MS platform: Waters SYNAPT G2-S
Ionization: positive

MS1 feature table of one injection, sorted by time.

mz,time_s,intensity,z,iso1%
194.940,278,1.3e2,-,-
200.971,278,8.6e1,-,-
286.885,278,8.1e1,-,-
152.903,278,7.9e1,-,-
144.958,279,1.2e2,-,-
102.948,279,1.2e2,-,-
264.901,279,8.9e1,-,-
182.980,280,1.6e2,-,-
190.942,280,1.2e2,-,-
160.917,280,1.2e2,-,-
224.926,280,1.1e2,-,-
203.052,280,1.1e2,-,-
256.900,280,1.1e2,-,-
168.956,280,9.8e1,-,-
179.919,280,9.6e1,-,-
186.965,281,2.4e2,-,-
250.962,281,1.5e2,-,-
266.134,281,1.5e2,-,-
162.969,281,1.2e2,-,-
248.954,281,1.1e2,-,-
190.963,281,1.1e2,-,-
135.942,281,1.0e2,-,-
156.077,281,9.2e1,-,-
209.927,282,1.8e2,-,-
270.916,282,1.7e2,-,-
240.884,282,1.3e2,-,-
140.980,282,1.3e2,-,-
258.951,282,1.1e2,-,-
268.920,282,1.0e2,-,-
245.077,282,1.0e2,-,-
158.927,282,8.7e1,-,-
210.951,283,1.4e2,-,-
176.988,283,1.3e2,-,-
150.968,283,1.0e2,-,-
181.986,283,9.6e1,-,-
159.013,283,8.8e1,-,-
190.946,284,1.6e2,-,-
230.956,284,1.4e2,-,-
193.132,284,1.4e2,-,-
278.833,284,1.3e2,-,-
111.969,284,1.1e2,-,-
134.920,284,8.1e1,-,-
282.221,285,1.3e2,-,-
185.007,285,1.2e2,-,-
242.924,285,1.2e2,-,-
135.044,285,1.1e2,-,-
414.268,285,1.0e2,-,-
318.052,285,1.0e2,-,-
218.937,285,1.0e2,-,-
139.963,285,9.1e1,-,-
188.973,286,3.2e2,-,-
174.951,286,2.0e2,-,-
262.860,286,1.7e2,-,-
197.923,286,1.2e2,-,-
273.877,286,9.1e1,-,-
132.102,286,9.0e1,-,-
189.942,286,8.9e1,-,-
369.084,286,8.6e1,-,-
309.203,287,1.1e2,-,-
175.971,287,1.1e2,-,-
157.962,287,8.3e1,-,-
245.864,287,8.1e1,-,-
430.238,287,7.9e1,-,-
178.948,288,1.1e2,-,-
168.955,288,1.0e2,-,-
141.071,288,9.1e1,-,-
158.973,289,2.0e2,-,-
286.890,290,1.3e2,-,-
257.875,290,1.3e2,-,-
139.987,290,1.1e2,-,-
203.905,290,1.1e2,-,-
256.885,290,1.1e2,-,-
131.929,290,9.2e1,-,-
258.864,290,9.0e1,-,-
236.949,290,9.0e1,-,-
179.911,291,1.4e2,-,-
111.023,291,1.4e2,-,-
174.933,291,1.3e2,-,-
270.913,291,1.1e2,-,-
164.932,291,9.5e1,-,-
258.885,291,7.9e1,-,-
271.262,293,1.8e2,-,-
176.980,293,1.5e2,-,-
267.128,293,1.4e2,-,-
172.985,293,1.3e2,-,-
127.979,293,1.2e2,-,-
414.270,293,1.2e2,-,-
120.011,293,1.0e2,-,-
264.895,293,1.0e2,-,-
167.927,293,9.4e1,-,-
176.915,293,8.9e1,-,-
205.931,293,8.9e1,-,-
300.871,293,8.0e1,-,-
152.905,293,8.0e1,-,-
130.159,294,2.4e2,-,-
211.938,294,1.2e2,-,-
302.855,294,1.2e2,-,-
288.926,294,1.0e2,-,-
238.915,294,8.3e1,-,-
190.990,295,1.7e2,-,-
